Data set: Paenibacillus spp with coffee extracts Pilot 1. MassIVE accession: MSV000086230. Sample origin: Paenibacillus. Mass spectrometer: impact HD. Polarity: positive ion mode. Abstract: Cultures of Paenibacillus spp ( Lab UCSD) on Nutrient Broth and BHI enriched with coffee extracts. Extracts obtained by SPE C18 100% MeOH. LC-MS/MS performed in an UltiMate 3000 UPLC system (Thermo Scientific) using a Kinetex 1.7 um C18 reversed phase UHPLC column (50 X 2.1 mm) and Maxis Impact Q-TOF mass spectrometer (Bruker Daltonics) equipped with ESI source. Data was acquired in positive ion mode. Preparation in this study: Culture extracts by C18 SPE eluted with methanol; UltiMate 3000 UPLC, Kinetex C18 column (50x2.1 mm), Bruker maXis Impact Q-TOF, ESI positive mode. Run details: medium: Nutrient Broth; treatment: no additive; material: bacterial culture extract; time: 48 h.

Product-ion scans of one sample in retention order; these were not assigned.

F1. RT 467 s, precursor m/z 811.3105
{"productMz": [811.3140,796.8043,797.0518,807.8060,808.0582,796.5504,797.5543,808.3132,807.5552,808.5551,797.3004,768.0295,767.7800,768.2829,767.5335,782.2910,782.0418,793.8002],
 "rel": [100,70,66,66,60,43,34,34,34,31,30,27,27,20,20,20,19,16]}

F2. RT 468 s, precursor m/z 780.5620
{"productMz": [780.5623,524.3173,538.3331,768.0309,767.7775,525.3259,778.7901,779.0376,138.0305,767.5292,768.2797,778.5375,126.0291,186.0569,226.0508,116.1169,204.0665,539.3368],
 "rel": [100,17,9,5,5,4,4,3,3,3,3,3,2,2,2,2,2,2]}

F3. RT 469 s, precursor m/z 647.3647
{"productMz": [647.3648,608.4193,609.4282,629.1008,628.7530,104.9645,645.5483,254.9674,645.4578,644.6119,176.0466,610.4303,585.5353,644.4852,184.8687,158.9452,629.4211,132.9624],
 "rel": [100,17,13,11,10,8,4,4,4,3,3,3,3,3,3,3,3,3]}

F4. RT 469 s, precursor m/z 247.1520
{"productMz": [124.0607,148.0640,165.0920,107.0320,83.0277],
 "rel": [100,26,11,8,5]}

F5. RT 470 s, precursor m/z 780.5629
{"productMz": [780.5627,524.3171,538.3327,767.7784,525.3196,768.0280,767.5316,768.2837,778.5338,138.0318,778.7856,779.0361,539.3355,168.0447,144.0419,204.0708,284.0971,116.1161],
 "rel": [100,15,9,6,5,5,4,4,4,4,4,4,4,3,2,2,2,2]}

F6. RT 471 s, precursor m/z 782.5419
{"productMz": [780.5612,782.5410,767.7768,524.3182,768.0261,768.2769,767.5236,538.3317,779.5269,768.5261,778.7899,779.0332],
 "rel": [100,52,10,10,9,5,5,4,4,3,3,3]}

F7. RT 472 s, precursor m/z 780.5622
{"productMz": [780.5616,524.3148,767.7758,538.3325,767.5280,768.0296,539.3351,778.7798,768.2809,525.3216,138.0303,779.0322,778.5317,226.0536,168.0453,409.2576,116.1167,512.6712],
 "rel": [100,17,9,9,6,6,5,4,4,4,4,3,3,3,3,2,2,2]}

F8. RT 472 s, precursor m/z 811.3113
{"productMz": [811.3091,797.0487,796.8013,808.0587,807.8047,797.2977,767.7766,796.5466,808.3071,807.5568,808.5545,797.5475,768.0300,782.2934,767.5241,793.2949,782.5440,808.8034],
 "rel": [100,81,71,64,62,52,42,41,39,35,31,28,26,24,20,19,19,18]}

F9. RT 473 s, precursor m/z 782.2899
{"productMz": [780.5626,782.2894,524.3192,768.0283,767.7797,767.5299,768.2850,779.5301,538.3302,779.0311,768.5259,778.7900,779.8614,780.1935],
 "rel": [100,54,8,8,7,5,4,4,4,3,3,3,2,2]}

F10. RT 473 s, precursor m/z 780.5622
{"productMz": [780.5623,524.3167,538.3322,767.7808,767.5258,768.0259,768.2779,138.0305,778.7853,525.3267,778.5429,779.0339,768.5266,226.0533,539.3389,116.1158,769.9320,526.3217],
 "rel": [100,16,11,8,7,7,6,5,5,4,4,3,3,3,3,2,2,2]}

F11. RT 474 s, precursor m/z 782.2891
{"productMz": [780.5622,782.2898,768.0270,767.7783,524.3170,768.2769,767.5266,538.3294,779.0342,525.3236,768.5320,778.7922,779.2894,779.8640],
 "rel": [100,49,8,8,8,5,5,5,4,3,3,2,2,2]}

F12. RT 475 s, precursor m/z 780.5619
{"productMz": [780.5621,524.3145,538.3332,767.7760,768.0253,767.5229,525.3233,779.0321,778.5333,778.7816,768.2756,138.0315,539.3384,415.9306,168.0444,254.9710,769.9372,126.0274],
 "rel": [100,14,12,9,9,6,5,4,4,4,4,3,3,2,2,2,2,2]}

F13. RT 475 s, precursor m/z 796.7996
{"productMz": [796.7993,782.5411,782.2880,782.7896,782.0374,793.5487,793.2961,783.0414,793.7941,793.0527,794.0471,783.2844,767.5303,781.5408,699.4734,794.5391,778.5341,767.7792],
 "rel": [100,62,61,39,36,25,20,20,12,8,7,7,6,6,5,4,4,4]}

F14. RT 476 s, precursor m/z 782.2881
{"productMz": [780.5601,782.2864,767.7795,768.0258,767.5286,768.2733,524.3179,768.5265,779.5284,538.3341,779.0311,779.2904,525.3326,778.5300,513.0026,539.3320,778.7770,779.8666],
 "rel": [100,82,15,12,8,8,8,6,5,4,4,3,3,3,3,2,2,2]}

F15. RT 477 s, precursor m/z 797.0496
{"productMz": [797.0483,782.2881,782.5394,782.7900,782.0385,793.5427,793.2974,783.0434,794.5640,783.2900,793.7930,767.7853,781.7256,781.5314,778.7838,794.0458,525.3450,793.0347],
 "rel": [100,72,56,41,39,20,18,14,10,10,10,6,6,5,5,5,5,5]}

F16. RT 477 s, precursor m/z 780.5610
{"productMz": [780.5604,767.7742,768.0303,768.2800,779.0389,767.5244,778.7809,778.5303,524.3141,538.3325,768.5227,769.9232,493.3284,525.3469,474.3040,728.9872,532.6864,641.4336],
 "rel": [100,23,17,15,13,12,12,9,8,7,5,4,4,4,3,3,3,3]}

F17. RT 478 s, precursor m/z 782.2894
{"productMz": [782.2878,780.5620,767.7780,768.0292,768.2808,767.5237,779.5316,779.0297,778.7823,524.3108,779.2915,768.5262,538.3306,525.3278,435.2769,641.4396,778.5239,770.1357],
 "rel": [100,75,24,17,12,11,6,5,5,5,4,4,4,4,4,3,3,3]}

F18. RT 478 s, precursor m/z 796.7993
{"productMz": [796.7993,782.2884,782.5397,782.7914,782.0353,794.5774,793.5462,793.2955,783.0420,793.8003,794.0557,783.3019,793.0430,768.0330,794.3032,778.7809,767.7757,767.5242],
 "rel": [100,59,55,35,33,32,23,22,18,15,13,10,8,6,5,5,4,4]}

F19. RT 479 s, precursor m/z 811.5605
{"productMz": [811.5615,797.0507,796.7999,808.3074,808.0604,807.8077,797.2981,768.0285,796.5443,767.7822,797.5505,782.5389,782.2900,808.5588,793.2977,768.2775,767.5280,793.5430],
 "rel": [100,79,72,70,64,55,48,36,36,34,29,27,26,25,22,22,20,16]}

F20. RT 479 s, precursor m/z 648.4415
{"productMz": [648.4402,645.5493,172.9596,608.4228,176.0453,104.9637,254.9688,214.9479,240.9515,609.4252,186.9737,612.4242,646.5535,629.0790],
 "rel": [100,9,8,8,7,7,5,5,5,4,4,3,3,3]}

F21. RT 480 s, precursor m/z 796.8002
{"productMz": [794.5775,796.8016,782.5397,782.2882,782.7921,782.0386,793.5488,793.2933,793.7982,783.0343,524.3177,767.7789,781.5325,525.3284,794.0458,793.0364,767.5287,794.2974],
 "rel": [100,96,45,42,30,28,19,14,12,10,9,8,6,5,5,5,4,4]}

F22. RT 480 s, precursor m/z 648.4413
{"productMz": [648.4393,645.5574,104.9645,172.9572,646.5498,254.9684,214.9513,175.1132,608.4180,240.9523,467.3040,186.9748,646.6367,585.5136,157.0790],
 "rel": [100,11,8,8,8,7,6,5,5,5,5,5,4,3,3]}

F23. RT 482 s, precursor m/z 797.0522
{"productMz": [794.5783,797.0504,782.5401,782.2900,782.0396,782.7897,793.5515,793.7988,783.0385,524.3176,793.2941,794.0507,552.3506,767.5272,783.2964,767.7822,525.3218,794.3063],
 "rel": [100,55,28,27,18,17,10,9,9,7,7,5,5,4,4,3,3,3]}

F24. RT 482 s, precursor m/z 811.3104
{"productMz": [811.3125,797.0496,808.0575,807.8060,797.2980,796.7986,796.5518,807.5594,767.7751,808.3095,768.0331,808.5562,797.5553,767.5280,768.2841,782.0394,808.8234,793.2977],
 "rel": [100,85,62,52,51,49,46,33,30,30,30,28,23,22,17,15,13,13]}

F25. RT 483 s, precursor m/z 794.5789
{"productMz": [794.5781,782.5399,782.2875,524.3167,782.0396,552.3517,782.7950,793.0482,783.0393,525.3277,553.3559,554.3658,186.0560,226.0531,496.3330,778.7835,783.2969,138.0287],
 "rel": [100,16,16,15,10,9,7,5,4,4,3,3,2,2,2,2,2,2]}

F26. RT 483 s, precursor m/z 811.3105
{"productMz": [811.3151,796.8001,808.0588,807.8097,797.0494,808.3087,797.3005,796.5533,807.5538,767.7793,808.5582,768.0300,797.5590,767.5300,793.0477,782.5430,782.2955,782.0391],
 "rel": [100,90,79,75,64,53,44,38,33,31,28,21,18,16,16,16,13,13]}

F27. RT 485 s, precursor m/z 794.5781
{"productMz": [794.5784,782.2899,782.5398,524.3177,782.7896,552.3498,782.0374,525.3190,783.0378,138.0293,553.3544,438.2815,791.3406,793.0487,781.7404,126.0284,493.3235,226.0521],
 "rel": [100,14,12,12,8,7,7,4,4,3,3,2,2,2,2,2,2,2]}

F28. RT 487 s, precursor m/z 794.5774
{"productMz": [794.5753,782.2878,782.5394,782.0379,793.0450,782.7929,524.3149,783.0349,552.3475,525.3199,792.9509,767.5231,778.7802,781.7509,783.2916,380.2382,781.5351,473.9740],
 "rel": [100,30,25,25,19,13,12,7,7,5,4,4,4,4,4,4,3,3]}

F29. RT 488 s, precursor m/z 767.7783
{"productMz": [767.7805,685.4363,102.0980,686.4428,583.3896,765.1819,493.6582,764.9220,687.4405,438.2830,496.3274,641.4357,765.1145,240.9514,583.8958,254.9686,766.0412,104.9637],
 "rel": [100,29,10,8,5,5,5,5,4,4,4,4,4,4,4,4,3,3]}

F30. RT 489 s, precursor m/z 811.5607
{"productMz": [811.5596,796.8004,797.0532,808.0524,807.8090,797.3030,808.3074,796.5511,767.7782,808.5596,797.5517,767.5266,768.0286,793.2921,807.5597,768.2753,782.5416,793.5502],
 "rel": [100,62,58,46,39,39,39,36,27,24,24,18,18,16,14,14,13,12]}

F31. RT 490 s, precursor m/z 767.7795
{"productMz": [767.7805,685.4374,102.0995,686.4407,254.9677,764.8474,765.4288,765.5090,765.8599,240.9517,454.9646,583.8922,438.2823,554.3647,670.4537,493.9908,104.9629,670.9620],
 "rel": [100,26,14,10,8,6,6,5,5,5,5,5,5,4,4,4,4,4]}

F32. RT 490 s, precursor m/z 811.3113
{"productMz": [811.3120,797.0527,808.0584,796.8004,807.8057,807.5551,796.5490,797.3040,808.3127,768.0326,767.7841,782.5381,808.5551,797.5513,768.2787,767.5327,782.2859,793.2927],
 "rel": [100,86,81,66,57,45,44,43,40,30,27,25,24,23,22,21,21,19]}

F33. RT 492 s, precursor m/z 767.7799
{"productMz": [767.7781,685.4376,686.4395,102.0994,204.0701,765.7565,172.9596,764.8441,670.4512,447.2916,641.4307,687.4647,753.5134,454.9641,765.5111,612.4114,753.3043,765.1662],
 "rel": [100,23,12,11,5,5,5,5,4,4,4,4,4,4,3,3,3,3]}

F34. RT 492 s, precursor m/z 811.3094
{"productMz": [811.3113,797.0494,796.8007,808.0566,807.8051,797.2996,808.3035,807.5528,796.5479,767.7808,808.5578,768.0305,768.2741,797.5496,767.5326,782.5370,782.2902,782.0388],
 "rel": [100,74,70,65,51,44,44,41,37,32,29,26,25,23,17,16,15,15]}

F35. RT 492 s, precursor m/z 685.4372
{"productMz": [685.4370,683.4235],
 "rel": [100,1]}

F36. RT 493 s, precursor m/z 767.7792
{"productMz": [767.7792,685.4375,102.1002,686.4384,687.4425,583.3962,765.4237,765.1849,744.5081,764.9160,467.3065,753.5070,228.9647,474.3139,737.5160,765.1121,186.9756,554.3786],
 "rel": [100,50,19,18,5,4,4,4,4,3,3,3,3,3,3,3,3,3]}

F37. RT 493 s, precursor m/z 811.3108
{"productMz": [811.3113,797.0492,807.8035,808.0587,796.7982,797.3017,808.3088,796.5519,767.7789,797.5515,768.0314,807.5488,768.2805,782.5398,808.5550,767.5287,808.8128,782.2868],
 "rel": [100,70,66,57,52,43,37,29,25,24,21,20,19,19,18,13,12,11]}

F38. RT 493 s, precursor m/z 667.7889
{"productMz": [667.7874,519.2639,520.2612,214.9512,172.9581,228.9673,176.0459,254.9713,240.9491,90.9478,440.1961,608.3933,664.4457,186.9771,495.2611,665.3729,409.2837,496.2777],
 "rel": [100,14,8,5,5,5,4,4,3,3,3,3,3,2,2,2,2,2]}

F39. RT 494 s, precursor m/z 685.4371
{"productMz": [685.4369],
 "rel": [100]}

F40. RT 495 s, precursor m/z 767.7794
{"productMz": [685.4370,767.7776,686.4407,102.0996,687.4402,765.1888,612.4128,583.3947,380.2372,186.1023,766.0204,728.9868,172.9583,728.4960,765.5013,473.9731,197.0982,103.1026],
 "rel": [100,66,46,33,12,4,4,4,4,4,3,3,3,3,3,3,3,3]}

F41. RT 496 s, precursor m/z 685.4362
{"productMz": [685.4357],
 "rel": [100]}

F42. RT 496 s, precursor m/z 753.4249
{"productMz": [685.4366,686.4390,687.4410,88.0812,688.4417],
 "rel": [100,47,12,11,2]}

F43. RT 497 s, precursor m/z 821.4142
{"productMz": [685.4364,686.4398,158.1316,782.2855,782.5432,687.4398,818.8133,819.0614,818.5594,782.0405,782.7951,819.3149,783.0379,819.5629,797.2984,797.0457],
 "rel": [100,48,20,11,10,9,7,6,6,5,5,4,3,2,2,2]}

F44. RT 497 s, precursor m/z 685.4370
{"productMz": [685.4366],
 "rel": [100]}

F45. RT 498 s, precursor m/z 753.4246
{"productMz": [685.4370,686.4407,687.4427,88.0816,688.4488],
 "rel": [100,47,12,7,2]}

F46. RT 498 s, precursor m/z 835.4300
{"productMz": [685.4372,686.4410,687.4433,796.7969,797.0496,797.2990,796.5464,833.5648],
 "rel": [100,46,11,5,5,4,3,3]}

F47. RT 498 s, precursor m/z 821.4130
{"productMz": [685.4352,686.4384,158.1319,782.2842,687.4405,782.5380,819.0648,782.7875,818.8121,818.5594,783.0372,819.3127,782.0323,819.5596],
 "rel": [100,43,15,11,11,9,6,6,5,4,4,4,4,3]}

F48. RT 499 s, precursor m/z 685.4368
{"productMz": [685.4365],
 "rel": [100]}

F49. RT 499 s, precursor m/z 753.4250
{"productMz": [685.4352,686.4411,88.0812,687.4420,688.4437],
 "rel": [100,50,12,10,2]}

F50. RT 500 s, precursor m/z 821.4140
{"productMz": [685.4370,686.4400,158.1315,782.5370,687.4414,818.8132,782.2964,782.7866,819.0609,782.0349,818.5521,819.3130,797.0553,783.0372,688.4437,819.5708],
 "rel": [100,49,13,10,9,6,6,6,6,5,5,5,3,3,2,2]}

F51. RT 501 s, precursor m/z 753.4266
{"productMz": [685.4368,686.4401,687.4426,88.0818,688.4417],
 "rel": [100,52,13,11,2]}

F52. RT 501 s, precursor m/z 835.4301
{"productMz": [685.4365,686.4401,687.4437,796.8032,797.0523,796.5484,833.5788,797.2968],
 "rel": [100,43,10,3,3,2,2,2]}

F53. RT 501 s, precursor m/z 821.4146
{"productMz": [685.4354,686.4401,158.1321,687.4426,782.5411,782.2905,782.0350,818.8094,818.5604,819.0671,782.7876,797.3033,783.0421,819.3170,818.2261],
 "rel": [100,47,13,10,8,5,4,4,4,3,3,2,2,2,2]}

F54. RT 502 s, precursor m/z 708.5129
{"productMz": [551.3254,495.2616,607.3879,608.3926,663.4555,552.3301,664.4568,706.1445,496.2655,439.2001,687.1306,706.4826,706.8162,686.8130,497.2730,609.3949,665.4655,705.8157],
 "rel": [100,82,60,29,29,26,24,22,22,17,15,13,9,7,7,7,4,4]}

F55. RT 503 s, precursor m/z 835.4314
{"productMz": [685.4385,686.4423,687.4465,796.8049],
 "rel": [100,45,11,2]}

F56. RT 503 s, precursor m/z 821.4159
{"productMz": [685.4380,686.4421,687.4451,158.1317,782.2887,818.5626,818.8124,782.5396,819.0679,782.0403],
 "rel": [100,47,10,9,4,4,3,3,3,2]}

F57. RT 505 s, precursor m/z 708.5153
{"productMz": [551.3256,607.3911,495.2647,663.4551,552.3342,608.3937,496.2661,706.4870,706.1526,439.1982,664.4567,706.8187,687.1400,687.8024,686.8002,553.3328,497.2739,687.4702],
 "rel": [100,83,81,42,34,32,32,26,22,21,21,18,12,8,8,8,7,6]}

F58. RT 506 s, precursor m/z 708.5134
{"productMz": [495.2621,551.3244,607.3881,663.4542,496.2667,608.3948,552.3309,706.4780,706.1490,439.1971,706.8129,664.4576,686.7963,687.1361,497.2643,553.3366,705.8126,705.4704],
 "rel": [100,85,76,42,38,35,31,27,27,22,21,20,17,14,10,9,7,7]}

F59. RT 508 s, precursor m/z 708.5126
{"productMz": [551.3263,495.2632,607.3904,663.4529,608.3929,706.4822,552.3305,496.2660,706.1420,664.4588,439.1975,706.8195,686.7963,553.3300,687.1371,665.4595,609.3974,705.4775],
 "rel": [100,99,72,48,41,39,34,33,29,26,23,18,13,11,11,9,8,8]}

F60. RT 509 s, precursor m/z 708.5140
{"productMz": [551.3279,495.2633,607.3904,663.4521,706.1481,552.3317,706.4799,496.2671,608.3929,706.8163,687.1284,664.4573,439.1984,687.4697,705.8139,686.7996,553.3383,705.4810],
 "rel": [100,73,61,49,38,34,30,30,25,24,16,16,15,12,9,8,8,5]}

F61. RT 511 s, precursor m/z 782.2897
{"productMz": [782.2880,768.0270,116.1161,767.7742,767.5244,768.2820,779.0383,778.7883,779.5289,780.5172,496.3261,473.9743,612.4085,768.5312,118.0978,409.2611,124.0604,532.0214],
 "rel": [100,17,15,13,9,8,6,5,4,4,4,4,3,3,3,3,2,2]}

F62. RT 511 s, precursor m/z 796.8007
{"productMz": [796.7999,782.5358,782.2874,782.7904,782.0391,793.5442,793.2999,793.8017,793.0453,783.0374,767.7800,794.0370,794.3353,132.9609,783.2866,612.4117,415.9300,416.2662],
 "rel": [100,47,35,27,24,20,16,11,10,9,6,5,4,4,4,4,4,4]}

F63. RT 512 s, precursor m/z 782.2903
{"productMz": [782.2906,767.7780,768.0289,767.5250,768.2820,116.1164,779.0358,779.2866,779.1215,769.9312,467.3014,779.5367,768.5341,670.4519,551.3655,641.4324,779.3411,513.0029],
 "rel": [100,21,14,13,8,8,5,4,4,4,3,3,3,3,3,3,3,3]}

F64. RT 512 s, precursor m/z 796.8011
{"productMz": [796.7997,782.2895,782.5401,782.7924,793.2959,782.0410,793.5429,793.7964,783.0478,793.1444,793.0450,794.0454,783.2846,767.5268,781.5362,583.8831,794.2892,767.7797],
 "rel": [100,38,35,24,21,21,20,11,10,7,7,5,5,4,4,4,4,3]}

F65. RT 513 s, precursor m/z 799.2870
{"productMz": [797.0511,796.8003,797.3032,796.5490,797.5546,782.5402,782.2888,782.0391,782.7900,783.0434,767.7810,767.5313,783.2900,768.0316,796.2993,796.9121],
 "rel": [100,96,60,60,27,27,25,17,15,9,4,3,3,3,2,2]}

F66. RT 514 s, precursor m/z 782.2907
{"productMz": [782.2897,767.7787,768.0308,767.5261,768.2812,116.1164,779.0320,769.9358,435.2769,779.5347,380.2400,525.8461,768.7812,768.5266,474.3088,670.4534,583.3933,779.2875],
 "rel": [100,15,14,9,9,5,4,4,3,3,3,3,3,2,2,2,2,2]}

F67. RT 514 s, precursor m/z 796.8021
{"productMz": [796.8016,782.2910,782.5424,793.5453,782.0411,782.7905,783.0406,793.2973,793.7978,793.0488,781.5327,783.2913,794.5376,699.9780,794.0502,794.2996,767.5319,793.1481],
 "rel": [100,33,25,19,18,16,14,14,12,8,5,4,4,4,4,3,3,3]}

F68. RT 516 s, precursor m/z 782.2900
{"productMz": [782.2888,768.0299,767.7809,767.5280,116.1163,768.2827,768.5291,779.5299,554.3697,770.3351,769.9302,778.7874,118.0964,779.2761,396.9191,779.3323,779.0393,409.2617],
 "rel": [100,15,12,9,6,6,5,3,3,3,3,3,3,3,3,3,3,2]}

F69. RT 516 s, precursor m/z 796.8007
{"productMz": [796.7980,782.5431,782.2888,782.0374,782.7927,793.5446,793.3014,793.7954,783.0405,793.0450,783.2911,794.3129,794.0474,435.2805,793.1460,554.3655,781.7349,670.9532],
 "rel": [100,37,35,25,25,17,16,10,9,8,7,5,4,4,4,3,3,3]}

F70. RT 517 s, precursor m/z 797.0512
{"productMz": [797.0510,782.5398,782.2871,782.0416,782.7874,793.5463,783.0417,793.7958,793.2972,794.0468,438.2859,783.2891,781.3301,767.7773,699.9866,794.5350,554.3611,612.4094],
 "rel": [100,37,29,19,16,12,12,12,11,7,4,4,3,3,3,3,3,3]}

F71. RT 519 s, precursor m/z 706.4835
{"productMz": [706.4840,703.4283,559.5193,663.4530,704.4311,607.3994,495.2565,551.3263,560.5212,608.3892,664.4595,104.9648,496.2762,409.7620,176.0484,254.9708,179.0462,117.0658],
 "rel": [100,54,29,25,20,15,12,10,9,7,7,6,5,4,4,4,4,3]}

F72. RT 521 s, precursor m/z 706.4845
{"productMz": [706.4818,703.4264,559.5155,551.3260,663.4541,704.4315,664.4600,607.3853,495.2665,577.4815,608.3923,254.9641,552.3333,560.5214,637.5615,175.1113,703.5673,302.1914],
 "rel": [100,41,20,19,19,17,16,10,10,6,6,5,5,5,5,3,3,3]}

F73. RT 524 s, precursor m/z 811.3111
{"productMz": [811.3101,796.7996,807.8049,808.0551,797.0510,808.3116,796.5480,797.3010,808.5590,807.5548,768.0347,767.7795,797.5543,808.8179,768.2825,782.5436,767.5309,793.5402],
 "rel": [100,61,49,45,43,35,28,26,24,16,13,11,11,10,10,9,8,7]}

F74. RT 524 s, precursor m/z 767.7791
{"productMz": [767.7780,685.4385,102.1000,686.4402,706.4821,612.9124,467.3077,706.8188,687.4422,416.2621,764.9224,532.0161,670.4603,513.0012,380.2386,409.2554,435.2810,612.4050],
 "rel": [100,60,29,18,12,9,8,8,8,6,6,5,5,5,4,4,4,4]}
